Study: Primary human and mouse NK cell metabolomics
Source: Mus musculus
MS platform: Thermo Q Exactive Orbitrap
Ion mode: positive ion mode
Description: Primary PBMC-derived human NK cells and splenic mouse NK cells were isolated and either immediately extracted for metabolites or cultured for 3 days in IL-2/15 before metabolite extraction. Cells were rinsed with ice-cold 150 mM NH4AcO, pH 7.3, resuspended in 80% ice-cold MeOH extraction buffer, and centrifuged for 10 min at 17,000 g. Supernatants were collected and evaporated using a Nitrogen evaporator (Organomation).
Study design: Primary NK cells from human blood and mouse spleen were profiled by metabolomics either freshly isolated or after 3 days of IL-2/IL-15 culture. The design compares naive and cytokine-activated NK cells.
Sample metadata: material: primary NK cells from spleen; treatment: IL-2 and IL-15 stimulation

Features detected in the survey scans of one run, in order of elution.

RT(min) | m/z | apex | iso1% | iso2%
8.37 | 89.072 | 3.3e3 | - | -
8.37 | 235.137 | 3.2e3 | - | -
8.37 | 113.091 | 3.2e3 | - | -
8.37 | 166.108 | 3.2e3 | - | -
8.37 | 359.091 | 3.0e3 | - | -
8.37 | 162.113 | 2.7e3 | - | -
8.37 | 161.092 | 2.6e3 | - | -
8.37 | 167.118 | 2.5e3 | - | -
8.37 | 208.134 | 2.5e3 | - | -
8.37 | 177.091 | 2.3e3 | - | -
8.42 | 344.148 | 2.9e3 | - | -
8.42 | 384.221 | 2.6e3 | - | -
8.42 | 187.133 | 2.1e3 | - | -
8.46 | 155.043 | 1.3e4 | - | -
8.46 | 301.143 | 8.5e3 | - | -
8.46 | 169.986 | 6.7e3 | - | -
8.46 | 171.017 | 3.8e3 | - | -
8.46 | 365.106 | 2.1e3 | - | -
8.46 | 127.112 | 2.1e3 | - | -
8.50 | 87.045 | 3.5e3 | - | -
8.50 | 284.197 | 3.0e3 | - | -
8.50 | 94.066 | 2.4e3 | - | -
8.58 | 235.080 | 4.0e3 | - | -
8.58 | 304.212 | 2.3e3 | - | -
8.62 | 200.184 | 2.9e3 | - | -
8.62 | 150.014 | 2.3e3 | - | -
8.62 | 209.154 | 1.9e3 | - | -
8.62 | 255.123 | 1.8e3 | - | -
8.67 | 212.109 | 5.1e3 | - | -
8.67 | 198.053 | 3.9e3 | - | -
8.67 | 280.175 | 2.4e3 | - | -
8.67 | 294.155 | 1.9e3 | - | -
8.67 | 170.089 | 1.7e3 | - | -
8.70 | 330.073 | 1.5e4 | - | -
8.70 | 238.045 | 8.1e3 | - | -
8.70 | 288.144 | 2.7e3 | - | -
8.70 | 445.165 | 2.6e3 | - | -
8.70 | 193.143 | 2.5e3 | - | -
8.70 | 190.144 | 2.0e3 | - | -
8.70 | 148.097 | 1.8e3 | - | -
8.75 | 170.129 | 4.5e3 | - | -
8.75 | 346.047 | 4.0e3 | - | -
8.75 | 179.049 | 3.5e3 | - | -
8.75 | 519.179 | 3.4e3 | - | -
8.75 | 399.145 | 2.9e3 | - | -
8.75 | 109.102 | 2.5e3 | - | -
8.75 | 252.048 | 2.3e3 | - | -
8.75 | 612.182 | 2.2e3 | - | -
8.75 | 133.101 | 2.0e3 | - | -
8.78 | 118.061 | 2.8e3 | - | -
8.83 | 159.077 | 5.0e3 | - | -
8.83 | 145.170 | 4.9e3 | - | -
8.83 | 184.082 | 4.8e3 | - | -
8.83 | 258.156 | 3.9e3 | - | -
8.83 | 238.180 | 2.9e3 | - | -
8.83 | 109.076 | 2.7e3 | - | -
8.83 | 255.195 | 2.6e3 | - | -
8.83 | 114.111 | 2.5e3 | - | -
8.83 | 338.217 | 2.0e3 | - | -
8.83 | 142.142 | 1.9e3 | - | -
8.83 | 376.233 | 1.8e3 | - | -
8.87 | 102.055 | 1.3e4 | - | -
8.87 | 176.103 | 7.5e3 | - | -
8.87 | 125.000 | 5.0e3 | - | -
8.87 | 236.073 | 3.8e3 | - | -
8.87 | 185.071 | 3.2e3 | - | -
8.87 | 244.133 | 2.9e3 | - | -
8.87 | 196.097 | 2.8e3 | - | -
8.87 | 336.180 | 2.7e3 | - | -
8.87 | 249.123 | 2.6e3 | - | -
8.87 | 229.155 | 2.6e3 | - | -
8.87 | 144.081 | 2.4e3 | - | -
8.87 | 151.148 | 2.3e3 | - | -
8.87 | 207.998 | 2.2e3 | - | -
8.87 | 250.128 | 2.2e3 | - | -
8.87 | 286.165 | 2.1e3 | - | -
8.87 | 212.075 | 1.9e3 | - | -
8.87 | 300.180 | 1.9e3 | - | -
8.87 | 80.025 | 1.7e3 | - | -
8.91 | 359.148 | 1.2e4 | 26 | -
8.91 | 170.043 | 1.0e4 | - | -
8.91 | 146.980 | 6.2e3 | - | -
8.91 | 395.161 | 5.6e3 | - | -
8.91 | 222.029 | 4.6e3 | - | -
8.91 | 284.032 | 3.9e3 | - | -
8.91 | 353.108 | 3.5e3 | - | -
8.91 | 225.185 | 3.1e3 | - | -
8.91 | 401.248 | 3.0e3 | - | -
8.91 | 437.345 | 2.9e3 | - | -
8.91 | 275.091 | 2.4e3 | - | -
8.91 | 538.163 | 2.3e3 | - | -
8.91 | 234.071 | 2.1e3 | - | -
8.91 | 162.128 | 2.0e3 | - | -
8.91 | 209.165 | 2.0e3 | - | -
8.91 | 198.144 | 1.8e3 | - | -
8.91 | 162.076 | 1.7e3 | - | -
8.91 | 211.108 | 1.5e3 | - | -
8.95 | 131.053 | 9.5e3 | - | -
8.95 | 192.024 | 8.5e3 | - | -
8.95 | 156.042 | 6.6e3 | - | -
8.95 | 171.077 | 5.5e3 | - | -
8.95 | 158.165 | 4.4e3 | - | -
8.95 | 166.065 | 4.0e3 | - | -
8.95 | 149.058 | 3.3e3 | - | -
8.95 | 276.217 | 2.7e3 | - | -
8.95 | 187.133 | 2.4e3 | - | -
8.95 | 346.222 | 2.4e3 | - | -
8.95 | 214.107 | 2.2e3 | - | -
8.95 | 251.054 | 2.1e3 | - | -
8.95 | 429.279 | 1.9e3 | - | -
8.95 | 193.002 | 1.8e3 | - | -
8.99 | 186.197 | 6.2e3 | - | -
8.99 | 148.054 | 5.6e3 | - | -
8.99 | 256.154 | 3.4e3 | - | -
8.99 | 252.083 | 2.9e3 | - | -
8.99 | 128.071 | 2.2e3 | - | -
9.03 | 287.222 | 2.8e3 | - | -
9.03 | 210.149 | 2.7e3 | - | -
9.03 | 197.017 | 2.1e3 | - | -
9.03 | 166.123 | 2.0e3 | - | -
9.03 | 135.117 | 2.0e3 | - | -
9.03 | 353.207 | 1.9e3 | - | -
9.03 | 152.047 | 1.9e3 | - | -
9.03 | 214.180 | 1.8e3 | - | -
9.03 | 208.134 | 1.8e3 | - | -
9.11 | 123.056 | 1.7e3 | - | -
9.15 | 116.035 | 7.9e3 | - | -
9.15 | 258.206 | 2.0e3 | - | -
9.15 | 74.024 | 1.9e3 | - | -
9.15 | 238.067 | 1.9e3 | - | -
9.15 | 260.186 | 1.8e3 | - | -
9.15 | 290.269 | 1.4e3 | - | -
9.19 | 178.009 | 1.1e4 | - | -
9.19 | 88.040 | 9.3e3 | - | -
9.19 | 156.027 | 3.7e3 | - | -
9.19 | 193.983 | 3.6e3 | - | -
9.19 | 345.132 | 2.9e3 | - | -
9.24 | 389.096 | 2.4e3 | - | -
9.24 | 75.094 | 2.3e3 | - | -
9.24 | 278.196 | 1.8e3 | - | -
9.24 | 99.092 | 1.7e3 | - | -
9.24 | 192.131 | 1.6e3 | - | -
9.28 | 139.050 | 1.8e3 | - | -
9.28 | 151.148 | 1.5e3 | - | -
9.28 | 295.190 | 1.5e3 | - | -
9.36 | 149.060 | 1.8e3 | - | -
9.41 | 355.011 | 4.8e3 | - | -
9.41 | 357.008 | 2.8e3 | - | -
9.41 | 245.113 | 2.4e3 | - | -
9.41 | 142.098 | 1.7e3 | - | -
9.41 | 359.007 | 1.6e3 | - | -
9.41 | 259.190 | 1.5e3 | - | -
9.45 | 192.168 | 1.8e3 | - | -
9.45 | 255.123 | 1.7e3 | - | -
9.45 | 177.128 | 1.7e3 | - | -
9.45 | 157.029 | 1.7e3 | - | -
9.45 | 163.112 | 1.6e3 | - | -
9.49 | 212.078 | 2.2e3 | - | -
9.49 | 150.128 | 1.7e3 | - | -
9.49 | 209.165 | 1.5e3 | - | -
9.53 | 209.154 | 2.0e3 | - | -
9.53 | 167.118 | 1.6e3 | - | -
9.57 | 212.043 | 9.7e3 | - | -
9.57 | 103.062 | 6.8e3 | - | -
9.57 | 241.031 | 3.8e3 | - | -
9.57 | 271.190 | 2.6e3 | - | -
9.57 | 221.074 | 1.9e3 | - | -
9.57 | 95.086 | 1.5e3 | - | -
9.61 | 625.116 | 3.6e3 | - | -
9.61 | 109.102 | 2.4e3 | - | -
9.61 | 188.092 | 2.1e3 | - | -
9.61 | 608.088 | 2.0e3 | - | -
9.61 | 179.118 | 1.7e3 | - | -
9.61 | 209.129 | 1.6e3 | - | -
9.61 | 193.144 | 1.6e3 | - | -
9.61 | 284.149 | 1.6e3 | - | -
9.61 | 215.103 | 1.5e3 | - | -
9.65 | 139.050 | 1.9e3 | - | -
9.65 | 200.165 | 1.5e3 | - | -
9.65 | 179.155 | 1.5e3 | - | -
9.69 | 140.118 | 1.9e3 | - | -
9.69 | 362.217 | 1.8e3 | - | -
9.69 | 684.202 | 1.4e3 | - | -
9.69 | 334.222 | 1.3e3 | - | -
9.69 | 275.149 | 1.3e3 | - | -
9.73 | 428.037 | 1.2e4 | - | -
9.73 | 203.053 | 4.8e3 | - | -
9.73 | 192.033 | 2.0e3 | - | -
9.73 | 153.074 | 2.0e3 | - | -
9.73 | 258.206 | 1.9e3 | - | -
9.73 | 121.089 | 1.9e3 | - | -
9.73 | 288.217 | 1.7e3 | - | -
9.73 | 264.144 | 1.5e3 | - | -
9.73 | 144.158 | 1.3e3 | - | -
9.82 | 144.102 | 2.8e3 | - | -
9.82 | 241.049 | 2.6e3 | - | -
9.82 | 192.123 | 1.7e3 | - | -
9.82 | 336.147 | 1.6e3 | - | -
9.82 | 214.107 | 1.3e3 | - | -
9.86 | 74.099 | 3.2e3 | - | -
